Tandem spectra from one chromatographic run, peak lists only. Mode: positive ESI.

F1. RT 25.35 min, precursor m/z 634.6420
265.2716:999 264.2685:893 283.2823:249 282.2789:237 266.2785:220 616.6376:165 253.2720:128 252.2687:125 368.3884:108 284.2860:50 615.6263:49 634.6434:46 369.3918:42

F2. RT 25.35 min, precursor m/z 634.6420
615.7391:999 616.5449:486 603.6711:165 266.2868:114 604.6736:63 282.3363:59 283.3491:54 369.4416:52

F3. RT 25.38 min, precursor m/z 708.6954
650.7042:999 690.7822:833 663.5582:528 632.7233:392 691.6128:261 648.6088:149 690.0953:98 673.6184:96 578.3870:69 672.5859:68 651.7337:62 649.5547:59 603.8491:52 523.7115:51 647.6376:48 450.7568:47 595.4069:45 311.3609:44 470.7424:43 662.6534:42 309.2356:40

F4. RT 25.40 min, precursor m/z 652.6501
634.6487:999 311.2937:632 297.2784:551 298.3096:184 309.2777:144 133.0859:130 283.2620:119 354.3731:113 286.2734:97 284.2951:92 280.2992:91 368.3887:53 616.6396:46 325.3095:41 282.3155:41 95.0849:40

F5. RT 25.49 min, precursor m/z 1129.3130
221.0841:999 149.0447:886 281.0505:780 355.0695:779 225.0426:763 299.0612:622 359.0276:588 341.0172:581 285.0090:480 239.0945:387 356.0702:321 357.0673:261 360.0283:250 342.0175:243 282.0510:226 415.0358:204 300.0619:194 222.0843:184 343.0164:183 266.9984:175 361.0256:173 400.9838:173 344.9756:156 207.0320:149 286.0094:144 301.0583:143 147.0655:141 283.0481:138 226.0424:135 167.0551:129 429.0883:123 416.0357:107 223.0802:106 417.0338:106 287.0055:92 227.0388:91

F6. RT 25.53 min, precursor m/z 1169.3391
916.1105:999 1152.2449:848 1135.3641:791 938.4023:783 1152.9049:629 1052.6892:531 873.0231:486 1082.9958:440 1049.0375:400 940.3154:399 1040.7078:371 965.9736:358 1126.0374:318 1056.3693:300 1096.3641:261 949.7526:259 585.7044:239 900.2339:169 1107.9625:169 733.4208:166 865.6655:164 952.1908:150 1040.1057:142 781.8654:105

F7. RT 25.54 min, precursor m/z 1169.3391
1151.0522:999 899.6439:860 940.0532:684 770.7606:596 1151.8744:569 1139.7228:542 1079.1355:471 956.9525:461 684.6243:428 1081.0355:397 1037.2491:373 774.6290:353 660.5562:343 1039.5479:343 838.9778:322 1035.3837:300 963.1932:280 880.7297:268 1134.0404:264 1136.1357:264 657.5262:250 1053.3917:246 428.3560:238 1016.8980:237 362.1326:229 1026.9082:213 767.7067:209 953.0638:203 404.4983:200 995.1020:190 612.5316:185 601.6127:181 983.1122:167 852.7643:165 1040.5525:164 1156.4742:141

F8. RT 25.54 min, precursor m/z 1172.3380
1136.5057:999 812.6978:958 996.1166:664 1113.9924:612 923.2026:587 1112.4352:587 1010.2385:390 1013.7920:385 1129.0490:364 997.9039:357 1111.4382:322 631.4437:304 741.7037:272 1115.2166:233 892.8517:144

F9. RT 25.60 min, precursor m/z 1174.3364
1156.1404:999 1157.0414:684 1113.8733:638 1089.6047:515 1114.9678:503 1100.2476:465 1117.0583:419 805.7015:395 1125.3785:350 1128.9567:281 1078.6484:275 1053.0289:244 679.4272:222 1131.0239:218 1113.0537:214 880.9370:212 1042.4141:205 1044.9470:203 808.7467:197 788.6489:189 1155.4277:185 923.8738:177 1069.7241:175 1096.0603:175 1056.1617:175 1172.3940:173 653.6959:170 1088.5042:170 935.4789:167 1102.0249:164 591.4426:162 1126.0568:158 883.7821:153 717.5588:153 468.5427:148 842.3403:148

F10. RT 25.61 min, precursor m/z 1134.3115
221.0842:999 357.0666:863 149.0450:781 225.0427:741 223.0810:600 355.0716:517 343.0148:504 281.0507:499 283.0478:465 361.0266:438 222.0838:422 299.0612:404 301.0601:385 341.0133:335 356.0701:310 359.0313:309 360.0316:306 358.0651:303 285.0088:284 287.0055:269 239.0950:266 300.0641:264 342.0194:232 226.0425:226 1118.2349:205 833.0399:203 227.0418:196 151.0403:189 362.0274:184 401.0967:179 967.6258:177 275.2579:176 224.9005:174 406.9781:170 1058.0315:169 955.6511:162

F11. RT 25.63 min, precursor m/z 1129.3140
221.0842:999 149.0447:877 355.0701:850 225.0426:759 281.0507:719 359.0278:659 341.0173:624 299.0614:572 285.0084:449 239.0946:438 356.0696:352 357.0672:343 343.0138:255 360.0273:236 415.0352:223 342.0185:223 300.0633:184 282.0529:184 361.0255:182 344.9751:176 283.0470:174 266.9986:169 429.0896:154 226.0412:149 147.0656:144 222.0828:142 400.9857:133 207.0328:131 223.0806:114 167.0554:108 417.0350:108 209.0100:104 301.0593:101 240.0970:78 420.9912:76 910.3145:69

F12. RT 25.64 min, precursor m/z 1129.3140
355.0692:999 221.0840:984 299.0609:861 149.0446:853 359.0279:836 341.0173:801 281.0504:772 225.0428:643 285.0086:523 356.0697:494 239.0950:454 282.0510:337 342.0192:328 360.0280:324 415.0348:275 222.0844:245 344.9760:234 400.9848:198 416.0359:189 300.0615:176 401.9798:156 286.0074:153 429.0847:153 226.0429:145 207.0330:143 167.0552:138 266.9966:119 147.0653:113 430.0929:104 326.9649:97 240.0950:85 171.0947:64 584.9824:60 485.9907:57 458.1829:56 987.3178:55

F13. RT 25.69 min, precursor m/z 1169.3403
1151.1066:999 1152.0018:501 1109.1244:426 1109.8229:219 1051.7797:181 869.9098:157 1114.1479:143 1133.0657:132 753.6452:131 1110.9299:126 967.8994:114 1055.2570:113 996.9259:113 1094.9977:103 1068.1342:102 881.1650:97 309.1897:87 1121.2195:85 424.2863:84 1084.0422:84 923.8654:81 787.1036:80 729.3928:76 842.9711:73 896.9176:73 727.7294:73 1053.7406:72 1012.9324:70 885.8331:69 940.1462:69 1006.9497:68 1092.7291:67 883.0567:66 991.9520:65 475.4303:62 1137.1151:60

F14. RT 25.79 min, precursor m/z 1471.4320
1423.4662:999 1422.6855:357 1421.7102:90

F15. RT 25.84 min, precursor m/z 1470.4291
1421.6805:999 1420.9209:384 1420.0861:144 1418.3452:65 1407.7656:63 1199.6230:60 1412.8799:53 903.4038:44 1452.5389:44

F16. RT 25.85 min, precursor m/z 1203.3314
221.0839:999 149.0445:992 225.0424:800 281.0504:792 299.0609:748 355.0690:725 341.0167:673 359.0275:602 285.0093:409 239.0947:401 282.0511:268 300.0617:260 356.0686:233 222.0845:228 415.0357:214 360.0289:208 342.0184:207 357.0680:193 361.0246:192 344.9749:187 167.0553:177 400.9839:177 343.0143:175 266.9990:173 226.0421:155 207.0320:153 283.0487:146 147.0648:142 416.0365:136 301.0590:120 401.9860:110 223.0801:109 429.0879:108 286.0090:99 209.0118:92 326.9641:91

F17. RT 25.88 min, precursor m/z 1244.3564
1227.3663:999 928.4600:341 1185.1226:254 1206.7366:250 447.3097:231 1187.2986:229 896.6094:190 951.9413:126

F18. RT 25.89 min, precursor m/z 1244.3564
814.0950:999 895.8694:949 1227.1322:673 1112.5333:651 1226.3099:638 525.6873:605 1157.1757:581 1093.1250:579 663.1948:400 896.6548:348 1193.1298:327 1092.1610:325 1170.3295:313 1200.3402:313 661.7809:290 1184.2465:264 1199.6364:254 1209.2629:220 675.2864:171 1156.1223:142 1170.9791:120 897.8846:87

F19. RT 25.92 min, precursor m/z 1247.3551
1189.1780:999 1229.5850:555 1186.6152:347 1002.9095:337 1195.3615:336 783.8167:316 1207.3043:283 1224.0317:222 983.4633:214 1054.3518:214 912.6175:205 1215.3875:192 1011.0287:170 429.1891:165 648.4349:156 997.1612:154 1187.3464:139 843.7810:123 975.7747:117 1171.5938:115 961.7483:101 1097.1478:100 1210.1707:95 1212.4707:93 662.6416:93 613.3364:91 594.5838:72 937.3254:60

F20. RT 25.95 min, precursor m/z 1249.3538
1231.1804:999 1213.8688:827 1190.0828:398 753.5920:294 1188.9027:273 1059.1959:273 1217.2758:235 1205.0228:229 1204.0291:223 651.6292:213 1147.1173:211 980.9896:209 1209.2679:208 1209.9264:200 745.1957:196 1011.6364:182 924.1549:182 831.7737:180 1207.3660:173 994.7872:167 323.3891:166 949.7072:165 835.7701:158 1219.3649:153 661.8973:143 1206.2981:143 1105.6261:142 1136.5419:142 975.5383:141 942.4310:138 1139.2489:132 867.6246:128 1059.9236:127 1220.5204:126 994.1673:120 1165.0248:115

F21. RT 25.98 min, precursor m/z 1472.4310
1454.3837:999 1412.2925:893 1423.6013:622 1414.3264:462 1428.3318:394 1453.7180:385 1027.2643:306 1174.0396:295 1340.2897:283 1189.1157:270 1399.7678:250 1439.4121:238 1266.3431:233 888.7781:225 1244.7076:224 1410.3784:216 1201.9734:212 1342.1401:207 1220.6926:203 1436.4442:197 1314.1515:191 1416.7052:188 577.9615:186 1449.3395:174 1320.2084:172 1455.2167:172 1041.6124:168 779.8600:167 1298.0588:162 1427.5509:159 1355.3214:144 1366.9626:141 1392.7260:133 1192.3569:132 1165.8926:131 1134.6312:129

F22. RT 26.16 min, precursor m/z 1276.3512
221.0837:999 281.0503:955 149.0445:947 225.0426:880 299.0611:843 341.0172:773 355.0691:730 359.0276:723 285.0088:445 415.0356:375 239.0946:371 344.9756:261 266.9985:244 400.9859:192 167.0543:175 207.0320:159 147.0655:141 326.9670:120 209.0112:109 429.0854:103 265.0197:83 324.9857:83 418.9980:82 945.7838:51 656.2628:50 1211.4375:48 727.2938:48 899.0540:47 237.1165:45 971.6490:45 672.9207:44 296.1285:44 381.7901:41 286.9014:40

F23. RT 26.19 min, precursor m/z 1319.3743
1147.2496:999 1207.6958:945 1149.8512:529 1307.7161:451 987.8438:449 535.4127:422 1025.6066:395 700.7130:393 1270.9425:382 1301.2749:276 1215.2635:204 556.3553:172 847.7902:171 577.3651:132

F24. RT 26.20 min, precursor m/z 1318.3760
1300.1888:999 1266.9138:528 1301.6722:446 1127.0118:374 1122.9606:369 333.3365:361 1280.1162:288 603.2805:284 1161.2075:252 1151.3469:248 1234.0686:221 1267.9403:207 1269.2500:203 916.0876:193 695.6432:191 1202.6060:164 497.9688:140 1114.8263:120 1282.7119:117 798.8426:110 1312.4580:102 545.2871:94 1284.3390:94 1204.9601:90

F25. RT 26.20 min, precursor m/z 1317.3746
1300.2024:999 1257.2147:754 1228.2196:657 1035.4744:630 811.1285:419 1198.4539:395 1250.2256:384 361.2744:373 1259.2280:364 799.5991:337 1199.7124:304 873.3682:297 1255.6462:276 399.2794:275 870.9692:274 999.1732:233 1269.3353:221 497.4355:206 923.8062:200 1213.5543:194 1271.5563:184 1000.0543:169 1297.0087:168 571.6903:159 1030.1761:142 1232.1074:135 1157.8829:129 593.5246:127 861.8060:127 1043.7871:126 1101.8203:118 1003.6000:111 1279.7352:101 898.3399:100 1211.1268:97 1241.3762:96

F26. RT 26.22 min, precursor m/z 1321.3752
1303.2137:999 1285.2698:834 1159.8849:426 780.1016:349 1066.0468:299 1260.3668:290 1032.5309:262 1174.1735:262 1183.1996:246 791.5321:238 1049.4624:234 767.0024:223 1259.4135:218 785.8172:217 692.6569:207 1092.7902:203 1255.7825:202 1104.2823:184 1063.2258:150 1266.1791:147 1262.2877:146 1275.1072:145 1067.8679:144 1235.2039:143 1280.6963:134 1262.9730:132 605.3234:131 937.0038:124 1261.0559:123 1236.3638:120 518.0032:119 1232.5306:117 1148.9492:116 1126.3434:111 819.1047:109 1304.4456:106

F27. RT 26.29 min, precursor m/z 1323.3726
1263.0244:999 1305.3406:895 1274.4678:589 1264.6606:515 1208.9894:448 1306.2933:447 1181.0468:445 1287.1143:426 1279.8639:354 697.5771:349 1291.4836:341 1243.7145:305 889.6200:300 1203.3801:293 1194.0496:290 1266.4093:274 1238.7957:271 1261.4620:269 730.4643:266 1265.3273:259 1069.1442:258 821.6964:236 1235.4478:223 1308.8035:216 1043.4680:211 1249.2598:208 1187.5026:200 1275.3387:199 903.4949:198 1139.8721:192 1197.1171:188 1066.8365:183 959.6952:182 1289.2966:181 457.3513:180 1039.0488:175

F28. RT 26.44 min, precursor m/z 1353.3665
221.0842:999 149.0447:949 225.0428:887 281.0505:755 299.0616:686 355.0700:569 285.0092:504 359.0279:484 341.0172:478 239.0947:369 356.0703:318 282.0516:300 342.0179:295 360.0281:293 300.0624:260 266.9989:232 222.0842:197 357.0677:194 301.0582:191 286.0095:191 226.0427:190 207.0323:175 400.9841:174 283.0485:171 344.9754:168 343.0169:167 361.0262:148 416.0373:145 415.0356:144 227.0398:125 167.0558:123 223.0804:122 209.0121:120 147.0652:115 150.0435:108 240.0937:90

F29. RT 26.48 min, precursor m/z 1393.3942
1376.8384:999 1363.5472:657 1332.7146:646 1260.3076:528 1336.2091:515 919.8368:458 1338.0990:410 1232.1550:386 1342.3967:366 993.7980:307 1149.2194:299 517.3521:268 1335.0461:266 1292.3987:240 325.0206:228 515.8035:175 1247.4547:167 1341.0060:160 1331.3074:155 1305.3936:154 1212.2220:145 1219.2169:139 1277.4113:100 1263.6819:91

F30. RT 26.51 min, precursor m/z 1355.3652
431.1669:999 357.0872:897 430.1854:871 355.0836:787 432.1022:705 356.0883:649 504.1800:633 505.1577:538 429.1476:526 358.1194:427 340.9727:305 343.0976:294 281.1215:283 433.1696:259 503.1674:259 506.1787:249 1337.4626:222 324.9748:214 1338.4686:194 326.0515:174 327.0712:167 360.1324:150 359.1546:150 342.1418:149 344.0639:134 282.0483:133 417.0760:124 301.0744:101 328.9884:99 507.1354:89 283.1571:89 345.0530:87 803.8429:83 579.2693:78 434.1492:78 284.0350:77

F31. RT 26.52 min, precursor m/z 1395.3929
899.8354:999 1071.1774:755 1376.8093:686 1369.5012:605 598.7983:562 1067.0339:507 1378.8914:497 1366.0071:426 1293.3800:401 1336.7401:354 1123.3186:353 569.2666:333 1378.2369:325 1194.8838:311 1335.4111:306 1310.1118:301 755.6965:287 1289.4045:250 1144.0865:245 516.9250:243 1296.2261:239 721.6375:225 1358.8854:200 1342.2222:197 567.4792:196 1120.8168:193 1342.8724:185 1340.3158:184 907.5342:178 1014.0555:171 1349.5751:165 1183.9648:151 1333.8828:149 818.7438:123 1344.7859:122 1307.2090:121

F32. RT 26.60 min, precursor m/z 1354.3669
355.0468:999 431.2455:867 429.1257:769 356.1234:757 357.1512:661 430.2171:651 505.2429:526 504.1223:456 341.0438:421 503.2624:399 1337.3190:314 432.2266:269 343.1154:243 358.0966:229 360.0275:174 506.1161:167 1336.0640:164 283.1325:163 359.3093:152 281.1334:147 1294.0712:145 325.1592:143 345.0943:129 433.0857:124 342.1220:116 369.2557:113 361.0855:110 282.0634:106 1321.4019:99 1295.6775:97 371.2752:90 415.3243:89 327.0961:85 1099.2617:79 1318.9229:73 345.9641:71

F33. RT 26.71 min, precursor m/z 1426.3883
429.1220:999 355.1169:948 503.1148:507 430.1343:442 356.0981:362 341.0521:358 431.1233:265 504.2076:250 505.1839:199 325.0287:154 357.1013:137 342.0394:131 326.9700:112 415.1465:94 359.1073:76 1407.9620:68 343.0159:67 326.1232:63 369.2165:62 577.0737:58 1409.4550:57 1393.2733:55 1392.2950:50 1408.8080:49 578.3436:48 295.1060:45

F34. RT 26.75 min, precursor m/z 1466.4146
360.3406:999 1450.4397:757 1276.5790:653 1403.2327:597 1284.3027:480 408.3610:412 1449.2219:384 1447.9822:348 863.8008:343 1420.5995:326 638.8136:294 1207.0798:267 465.3919:191 1405.9976:111

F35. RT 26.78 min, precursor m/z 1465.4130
1447.2800:999 1449.0428:982 1418.7866:666 1407.5790:604 1344.8237:506 1423.2205:436 1173.0565:403 1375.2876:388 1379.6654:387 1349.3239:336 866.6477:312 1233.5991:307 1438.3286:295 1159.4583:278 1451.2762:277 1409.8971:237 1234.4629:219 1404.0717:215 543.6766:185 952.2339:179 1366.4106:161 1026.4437:152 1147.9607:147 1263.8416:127 1351.5004:87

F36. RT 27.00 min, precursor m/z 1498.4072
429.1630:999 503.1359:464 355.1757:276 1498.4097:275 341.0464:266 1481.3860:148 359.1016:113 1480.0872:112 1430.2208:105 1314.8986:101 1489.6423:74 326.6901:61 562.3258:58 324.9009:56 1433.5771:52 1465.1569:51 415.1920:43 837.6895:41 1483.7538:40

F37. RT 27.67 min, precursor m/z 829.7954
570.5455:999 523.4708:415 225.2212:100 95.0851:78 272.2958:67 123.1164:42

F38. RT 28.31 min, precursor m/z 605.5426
266.3184:999 530.6046:347 340.3587:306 339.4036:266 321.3301:255 322.3625:233 267.2874:178 320.3570:151 341.4005:149 319.3662:117 548.6149:103 531.6461:84 323.3730:62 342.4154:55

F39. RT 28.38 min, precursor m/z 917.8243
618.6168:999 617.6340:823 900.9452:713 603.6891:359 629.6491:346 604.6583:331 630.6113:261 620.6952:214 601.7331:213 899.9173:196 619.6996:178 591.6757:147 882.9206:125 592.6686:96 590.9167:92 602.7137:90 899.1888:87 643.7242:59 615.7145:57 576.6555:56 646.6793:51 595.6409:44 593.6932:44 881.6968:43 857.7445:40

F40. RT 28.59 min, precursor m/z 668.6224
370.3965:999 371.3955:766 369.4132:465 650.7471:138 651.7931:110

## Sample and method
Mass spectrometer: LTQ Velos ETD
Run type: pooled QC
Method: LC-MS/MS lipidomics positive mode
Study: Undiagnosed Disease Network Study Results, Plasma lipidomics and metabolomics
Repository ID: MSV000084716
